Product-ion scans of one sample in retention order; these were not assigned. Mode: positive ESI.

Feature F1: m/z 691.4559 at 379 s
Very strong: 687.806
Strong: 688.140 687.471
Medium: 175.131 108.082 117.086 688.477 99.077 186.122 244.161

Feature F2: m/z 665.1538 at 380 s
Very strong: 117.088 175.131 108.083 233.174 663.454
Strong: 137.104 115.072 166.126 607.392 99.076

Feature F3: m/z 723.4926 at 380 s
Very strong: 663.456
Strong: 607.391 664.455 685.436 551.331
Medium: 608.394 495.265 117.089 665.449 686.450

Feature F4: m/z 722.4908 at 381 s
Very strong: 663.454 607.393 664.460
Strong: 685.432 551.327 495.267
Medium: 608.399 552.332 665.458 439.203

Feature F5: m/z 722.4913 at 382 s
Very strong: 663.454
Strong: 664.456 607.391 551.329 495.267
Medium: 608.398 685.436 552.330 496.273 665.461

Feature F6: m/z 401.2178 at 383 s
Very strong: 352.679 399.308
Strong: 163.075 353.183 353.676 354.174
Medium: 357.996 278.076 299.162 378.998

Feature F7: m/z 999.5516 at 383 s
Very strong: 337.105
Strong: 175.131 117.088 233.174
Medium: 338.109 685.441 115.073 157.120 349.258 108.082

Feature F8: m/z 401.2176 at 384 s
Very strong: 352.679
Strong: 353.683 353.180
Medium: 399.317 347.992 163.071 354.686 390.206 318.973 367.994

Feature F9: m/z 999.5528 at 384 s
Very strong: 337.105
Strong: 175.131
Medium: 338.110 685.437 117.086 291.216 233.174 262.198 115.073 204.153

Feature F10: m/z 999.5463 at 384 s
Very strong: 337.105
Strong: 175.132
Medium: 117.087 338.109 233.174 685.435 291.216 262.195 115.071 157.120

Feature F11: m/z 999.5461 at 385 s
Very strong: 337.106
Strong: 175.130 117.088 233.174
Medium: 262.195 338.111 685.432 204.153 101.092 166.126

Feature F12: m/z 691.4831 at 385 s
Very strong: 687.804
Strong: 687.471 688.143 688.476
Medium: 175.131 233.177 117.088 621.416 679.449 273.186

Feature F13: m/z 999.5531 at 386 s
Very strong: 337.104
Strong: 175.131 233.174 338.109 117.088
Medium: 685.436 157.119 291.218 115.071 166.124

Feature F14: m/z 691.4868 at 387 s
Very strong: 687.803 688.139
Strong: 687.464 688.474 175.133
Medium: 215.148 117.090 137.107 688.813 233.172

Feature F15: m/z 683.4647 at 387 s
Very strong: 366.139 365.135 117.088 338.109 337.106 215.148 175.130
Strong: 233.173 438.792 621.416

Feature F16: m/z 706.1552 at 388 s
Very strong: 365.134
Strong: 366.140
Medium: 706.146 99.076 115.074
Weak: 108.085 137.106 166.127 117.087 373.359

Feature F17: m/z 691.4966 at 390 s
Very strong: 687.809
Strong: 688.140
Medium: 175.131 233.175 687.468 688.471 137.105 99.075 679.458 108.083

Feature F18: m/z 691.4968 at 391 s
Very strong: 687.805 117.087
Strong: 688.132 687.456 108.083 137.104 101.092 175.133 563.382 186.120

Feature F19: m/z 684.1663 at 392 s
Very strong: 175.130 117.088 233.175
Strong: 108.081 366.138 99.075 115.073 137.104 365.137 337.104

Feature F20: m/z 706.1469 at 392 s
Very strong: 365.137
Strong: 706.147
Medium: 366.136
Weak: 704.475 365.188 99.077 233.173 563.378 215.160 397.694

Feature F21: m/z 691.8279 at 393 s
Very strong: 117.088 166.126 175.131 108.082 137.104 115.071 688.146 505.331
Strong: 233.174 687.799

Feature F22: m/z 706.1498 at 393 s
Very strong: 365.135
Strong: 706.152 366.141
Medium: 117.088 175.130
Weak: 367.135 496.330 367.183 349.251 281.254

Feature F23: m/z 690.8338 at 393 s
Very strong: 687.135 687.467
Strong: 687.813 157.122 233.173 117.087
Medium: 688.140 389.250 108.080 195.799

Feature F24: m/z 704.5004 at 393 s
Very strong: 365.137
Medium: 366.145 117.086 177.108 281.248 87.041
Weak: 232.115 349.267 244.169 503.323

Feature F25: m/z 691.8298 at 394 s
Very strong: 175.132 291.217 117.088 166.128 108.082 99.079
Strong: 233.175 687.808 195.146 215.143

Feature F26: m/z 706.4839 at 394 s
Very strong: 365.137
Strong: 706.488 366.143
Medium: 367.141 467.312 281.245 166.126 175.129
Weak: 117.089 319.172

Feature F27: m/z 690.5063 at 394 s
Very strong: 687.138 687.469 686.798
Strong: 175.130 687.802 117.088 137.104 157.117
Medium: 688.138 233.175

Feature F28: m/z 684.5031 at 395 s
Very strong: 175.132 117.088
Strong: 108.082 137.104 233.174 115.073 366.141 99.076 195.148 291.216

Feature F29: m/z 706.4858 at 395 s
Very strong: 365.137
Strong: 706.487
Medium: 366.140 281.238
Weak: 496.833 195.151 137.100 554.377 366.082 367.121

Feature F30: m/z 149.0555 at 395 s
Very strong: 149.059
Medium: 105.028 116.968

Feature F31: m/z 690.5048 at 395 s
Very strong: 687.135 687.474 686.799
Strong: 175.132 115.073 233.174 108.082 166.124 687.806 688.144

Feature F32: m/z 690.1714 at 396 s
Very strong: 687.134 686.803 687.469
Strong: 166.125 117.087 108.083 175.130 99.076 195.152 137.102

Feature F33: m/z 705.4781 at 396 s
Very strong: 365.136
Medium: 366.143 117.087 705.468 175.132
Weak: 157.124 203.090 305.865 612.395 447.282

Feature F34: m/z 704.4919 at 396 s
Very strong: 365.137
Strong: 366.141
Medium: 99.075 232.110 166.127 294.315
Weak: 244.162 698.827 386.219 175.127

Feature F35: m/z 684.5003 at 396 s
Very strong: 175.131 117.088 108.082
Strong: 137.104 166.125 233.176 99.076 115.072 366.138 87.040

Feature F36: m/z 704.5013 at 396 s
Very strong: 365.137
Medium: 366.154 117.086
Weak: 505.343 438.287 701.425 704.493 215.144 402.943 621.416

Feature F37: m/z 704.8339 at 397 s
Very strong: 365.137
Strong: 366.139
Medium: 175.131 117.086 233.169 704.836 281.256
Weak: 108.083 331.215 213.115

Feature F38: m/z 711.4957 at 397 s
Very strong: 366.140 365.137
Strong: 175.129 117.085 273.200 367.138
Medium: 101.091 108.082 563.383 367.175

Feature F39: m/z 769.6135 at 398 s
Very strong: 769.621
Medium: 186.125 108.084 179.005 234.835 175.133 198.982 84.052 196.974 215.983

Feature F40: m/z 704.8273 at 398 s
Very strong: 365.138
Medium: 366.138 233.178 117.087 305.868 87.040
Weak: 291.218 496.326 115.072 367.139

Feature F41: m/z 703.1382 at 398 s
Very strong: 365.135
Strong: 117.088
Medium: 319.176 233.174 437.289 108.082 248.160 438.283 467.309 564.377

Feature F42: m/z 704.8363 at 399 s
Very strong: 365.136
Strong: 366.139
Medium: 233.177 175.132 137.104 325.222 117.088 496.341
Weak: 704.834 621.415

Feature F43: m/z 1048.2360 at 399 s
Very strong: 1048.228
Medium: 1046.721 1045.745 1045.254 505.334
Weak: 679.465 998.565 832.976 1045.168 1009.217

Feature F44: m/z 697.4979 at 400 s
Very strong: 525.352 467.308 438.285 186.122 117.089 409.264 496.332 247.832 694.491
Strong: 175.129

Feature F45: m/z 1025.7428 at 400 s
Very strong: 233.175
Strong: 117.088 157.116 115.072 175.126 320.232 101.091 137.104 204.153 262.193

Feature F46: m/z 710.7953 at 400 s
Very strong: 365.136
Strong: 707.156 707.491 366.143
Medium: 706.813 195.149 707.822 108.084
Weak: 133.084 175.129

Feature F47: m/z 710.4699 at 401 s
Very strong: 365.136 706.816
Strong: 707.149 366.141 706.481
Medium: 707.486 707.817 367.142 215.141 244.167

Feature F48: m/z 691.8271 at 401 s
Very strong: 108.082 117.089 137.104 175.131 215.150 233.174 166.127
Strong: 115.072 99.076 157.118

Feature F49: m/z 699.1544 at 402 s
Very strong: 438.290 447.290 267.177 99.078 467.310 186.125 233.175 409.266 175.129 273.186

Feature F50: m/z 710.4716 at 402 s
Very strong: 706.818 365.139 707.151
Strong: 706.484 366.142
Medium: 707.483 706.147 117.088 707.824 367.141

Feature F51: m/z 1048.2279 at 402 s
Very strong: 1048.230
Medium: 1045.244 1046.720 1045.755 1046.255 215.147
Weak: 117.088 709.968 969.690 563.363

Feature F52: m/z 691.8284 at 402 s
Very strong: 117.088 175.131 108.083 137.103 233.174 215.146
Strong: 195.803 186.122 505.334 99.078

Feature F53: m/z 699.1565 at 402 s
Very strong: 496.329 467.308 186.121 438.790 438.291 380.242 371.240
Strong: 496.830 247.829 409.269

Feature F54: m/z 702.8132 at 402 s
Very strong: 365.134
Strong: 438.291 496.331 247.828 175.132 117.087 467.309 409.268 700.472 496.831

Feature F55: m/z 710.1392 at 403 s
Very strong: 706.484 706.817 365.136 707.150
Medium: 706.148 366.140 707.493 707.824 117.087 710.137

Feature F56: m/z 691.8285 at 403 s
Very strong: 175.131 108.082 117.087 233.175 166.126 195.147 137.104
Strong: 215.148 186.123 244.164

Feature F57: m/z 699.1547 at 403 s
Very strong: 175.131 389.252 247.826 467.312 380.249 186.125 157.118 273.182 286.861 438.291

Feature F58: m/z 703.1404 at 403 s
Very strong: 365.135
Strong: 175.133 117.087 99.076 186.120 101.094 467.311 247.827 233.173 496.825

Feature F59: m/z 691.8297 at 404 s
Very strong: 175.130 117.088 137.105 215.147 108.081
Strong: 233.176 195.148 166.127 273.190 115.072

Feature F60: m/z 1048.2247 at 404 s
Very strong: 1048.230
Medium: 1046.255
Weak: 1045.247 795.529 1045.741 348.718 233.174 796.551 344.080 157.120

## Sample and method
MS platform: maXis
Study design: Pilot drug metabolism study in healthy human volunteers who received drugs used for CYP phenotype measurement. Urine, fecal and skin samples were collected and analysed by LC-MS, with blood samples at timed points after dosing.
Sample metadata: run type: blank
Data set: DrugMetabolism
Keywords: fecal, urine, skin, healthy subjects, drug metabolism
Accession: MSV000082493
